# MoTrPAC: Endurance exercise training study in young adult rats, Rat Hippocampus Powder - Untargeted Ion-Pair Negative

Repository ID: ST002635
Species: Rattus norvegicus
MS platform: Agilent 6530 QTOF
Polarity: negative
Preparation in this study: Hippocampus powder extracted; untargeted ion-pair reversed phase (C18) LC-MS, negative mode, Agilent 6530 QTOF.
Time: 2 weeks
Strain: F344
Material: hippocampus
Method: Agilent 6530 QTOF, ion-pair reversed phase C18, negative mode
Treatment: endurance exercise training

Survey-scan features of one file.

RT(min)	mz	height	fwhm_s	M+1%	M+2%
13.78	763.037	2.0e3	13	-	-
13.78	567.389	1.6e3	5	-	-
13.78	766.050	1.5e3	21	-	-
13.78	826.043	1.5e3	43	-	-
13.78	817.061	1.4e3	15	-	-
13.78	806.054	1.4e3	4	-	-
13.78	828.052	1.3e3	8	-	-
13.78	794.048	1.3e3	14	-	-
13.78	864.074	1.3e3	7	-	-
13.78	808.049	1.3e3	19	-	-
13.78	832.594	1.2e3	5	-	-
13.78	708.043	1.2e3	12	-	-
13.78	898.064	1.2e3	11	-	-
13.78	643.021	1.2e3	15	-	-
13.78	888.066	1.1e3	23	-	-
13.78	915.054	1.1e3	10	-	-
13.78	793.526	1.0e3	4	-	-
13.78	660.045	9.4e2	9	-	-
13.78	918.072	9.4e2	7	-	-
13.78	1185.048	9.1e2	11	-	-
13.80	777.042	2.0e3	18	75	-
13.80	786.053	1.5e3	24	-	-
13.80	873.064	1.5e3	6	84	-
13.80	784.053	1.5e3	16	-	-
13.80	854.062	1.4e3	17	-	-
13.80	691.041	1.2e3	5	-	-
13.80	882.060	1.2e3	7	-	-
13.80	802.059	1.2e3	15	-	-
13.80	712.411	1.1e3	5	-	-
13.80	593.017	1.1e3	14	-	-
13.80	688.036	1.1e3	14	-	-
13.80	605.008	1.0e3	8	-	-
13.80	908.055	9.6e2	16	-	-
13.80	943.095	8.8e2	10	-	-
13.81	721.031	1.7e3	17	-	-
13.81	836.061	1.4e3	20	-	-
13.81	852.063	1.3e3	28	-	-
13.81	905.050	1.3e3	11	-	-
13.81	814.049	1.3e3	25	-	-
13.81	680.027	1.2e3	9	-	-
13.81	911.059	1.2e3	7	-	-
13.81	858.060	1.2e3	14	-	-
13.81	840.051	1.2e3	19	-	-
13.81	671.022	1.2e3	9	-	-
13.81	828.103	8.8e2	11	-	-
13.81	587.006	8.7e2	9	-	-
13.83	750.056	1.5e3	16	-	-
13.83	817.044	1.3e3	10	-	-
13.83	677.024	1.2e3	18	-	-
13.83	936.070	1.1e3	9	-	-
13.83	544.278	9.3e2	11	-	-
13.85	797.037	1.9e3	5	-	-
13.85	496.304	1.7e3	8	-	-
13.85	735.037	1.5e3	11	-	-
13.85	788.068	1.4e3	11	-	-
13.85	850.056	1.4e3	17	-	-
13.85	685.023	1.4e3	16	-	-
13.85	832.067	1.3e3	16	-	-
13.85	690.053	1.2e3	7	-	-
13.85	830.060	1.2e3	11	-	-
13.85	768.048	1.1e3	10	-	-
13.85	653.015	1.0e3	15	-	-
13.85	738.035	8.9e2	12	-	-
13.85	924.083	8.6e2	8	-	-
13.86	804.056	1.6e3	29	-	-
13.86	782.045	1.3e3	7	-	-
13.86	705.017	1.2e3	10	-	-
13.86	514.362	1.1e3	4	-	-
13.86	878.056	1.0e3	8	-	-
13.86	896.082	9.9e2	11	-	-
13.86	892.071	9.6e2	10	-	-
13.86	627.014	9.3e2	6	-	-
13.88	407.280	1.4e3	8	-	-
13.88	873.053	1.3e3	6	-	-
13.88	894.062	1.3e3	27	-	-
13.88	115.921	1.2e3	28	-	-
13.88	856.067	1.1e3	7	-	-
13.88	866.053	9.8e2	6	-	-
13.88	662.021	8.8e2	11	-	-
13.88	657.011	8.8e2	8	-	-
13.88	551.327	8.5e2	5	-	-
13.89	367.213	3.5e3	6	-	-
13.89	822.050	1.3e3	21	-	-
13.89	764.024	1.2e3	11	-	-
13.89	889.053	1.1e3	24	-	-
13.89	902.077	1.1e3	15	-	-
13.89	493.334	1.0e3	7	-	-
13.89	701.031	8.8e2	6	-	-
13.91	701.024	1.5e3	6	-	-
13.91	647.022	1.2e3	12	-	-
13.91	426.261	1.1e3	4	-	-
13.91	800.058	1.1e3	10	-	-
13.91	758.043	1.0e3	12	-	-
13.93	401.899	2.6e3	76	-	-
13.93	743.030	1.2e3	12	-	-
13.93	884.076	1.2e3	6	-	-
13.93	1143.062	1.0e3	7	-	-
13.93	879.045	1.0e3	8	-	-
13.93	1043.060	9.8e2	10	-	-
13.93	1049.054	8.9e2	11	-	-
13.94	473.222	1.6e3	18	-	-
13.94	733.026	1.3e3	10	52	-
13.94	739.032	1.1e3	8	-	-
13.94	807.031	1.1e3	11	-	-
13.94	790.045	1.1e3	6	-	-
13.94	772.052	9.6e2	12	-	-
13.94	779.040	9.1e2	7	-	-
13.96	411.250	2.7e3	7	-	-
13.96	866.067	1.2e3	8	-	-
13.96	878.077	1.1e3	9	-	-
13.96	1177.055	1.1e3	15	-	-
13.96	766.054	9.9e2	10	-	-
13.96	636.009	9.3e2	13	-	-
13.96	880.082	9.0e2	9	-	-
13.98	1099.058	1.4e3	12	-	-
13.98	112.986	1.4e3	13	-	-
13.98	1179.066	1.1e3	10	-	-
13.98	765.030	1.1e3	9	-	-
13.98	955.041	1.1e3	9	-	-
13.98	649.023	1.1e3	7	-	-
13.98	910.071	1.0e3	5	-	-
13.98	955.974	9.8e2	23	-	-
13.98	923.054	9.2e2	9	-	-
13.98	1123.075	9.0e2	7	-	-
13.98	1027.054	8.9e2	11	-	-
13.98	689.021	8.7e2	7	-	-
13.98	903.038	8.7e2	8	-	-
13.98	909.038	8.5e2	9	-	-
13.98	936.064	8.5e2	9	-	-
13.99	468.255	1.7e3	9	-	-
13.99	751.028	1.5e3	10	-	-
13.99	1071.058	1.3e3	12	-	-
13.99	927.024	1.0e3	14	-	-
13.99	387.025	9.6e2	18	-	-
13.99	546.268	9.4e2	5	-	-
13.99	1047.031	9.2e2	7	-	-
14.01	389.306	1.9e3	10	-	-
14.01	1175.059	1.5e3	23	-	-
14.01	1071.036	1.2e3	10	-	-
14.01	813.034	1.1e3	7	-	-
14.01	1162.059	9.7e2	7	-	-
14.01	856.056	9.2e2	8	-	-
14.01	1001.060	9.2e2	7	-	-
14.01	785.039	8.9e2	6	-	-
14.03	468.286	2.0e3	27	-	-
14.03	497.166	1.4e3	10	-	-
14.03	1041.045	1.3e3	20	58	-
14.03	1053.043	1.3e3	16	-	-
14.03	1164.075	1.2e3	6	-	-
14.03	995.038	1.1e3	17	-	-
14.03	1023.036	1.0e3	11	-	-
14.03	1121.058	1.0e3	13	-	-
14.03	875.041	9.1e2	14	-	-
14.04	391.289	1.9e3	29	-	-
14.04	1173.066	1.6e3	16	-	-
14.04	1133.056	1.4e3	16	71	-
14.04	1055.046	1.3e3	15	-	-
14.04	1027.031	1.2e3	9	-	-
14.04	479.266	1.1e3	4	-	-
14.04	999.047	1.1e3	4	-	-
14.04	760.025	1.1e3	5	-	-
14.04	1074.060	1.0e3	8	-	-
14.04	919.049	1.0e3	7	-	-
14.04	763.018	9.8e2	8	-	-
14.04	988.056	8.7e2	16	-	-
14.04	1060.068	8.6e2	8	-	-
14.06	1167.063	1.8e3	19	-	-
14.06	1193.069	1.4e3	5	-	-
14.06	982.035	1.4e3	9	-	-
14.06	1037.053	1.3e3	9	-	-
14.06	1031.047	1.3e3	23	-	-
14.06	1127.047	1.1e3	16	-	-
14.06	1014.059	1.1e3	5	-	-
14.06	912.068	1.0e3	6	-	-
14.06	1049.036	9.9e2	5	-	-
14.06	918.060	9.3e2	4	-	-
14.06	911.002	9.2e2	20	-	-
14.08	1157.056	1.7e3	21	-	-
14.08	1192.061	1.0e3	12	-	-
14.08	943.041	1.0e3	6	-	-
14.08	781.038	9.8e2	6	-	-
14.08	978.041	9.7e2	9	89	-
14.08	143.991	9.6e2	6	-	-
14.09	316.921	2.3e3	60	-	-
14.09	953.045	2.0e3	77	54	-
14.09	1105.051	1.7e3	16	-	-
14.09	1181.058	1.7e3	21	-	-
14.09	1147.053	1.6e3	25	72	-
14.09	1153.054	1.6e3	29	-	-
14.09	1089.041	1.5e3	27	-	-
14.09	1058.062	1.4e3	9	-	-
14.09	1108.073	1.4e3	8	-	-
14.09	1062.060	1.2e3	9	-	-
14.09	922.053	1.1e3	11	-	-
14.09	1054.064	1.1e3	8	-	-
14.09	1009.041	1.1e3	16	-	-
14.09	1086.070	1.0e3	7	-	-
14.09	947.038	9.5e2	9	-	-
14.09	783.086	9.0e2	5	-	-
14.09	929.041	8.6e2	11	-	-
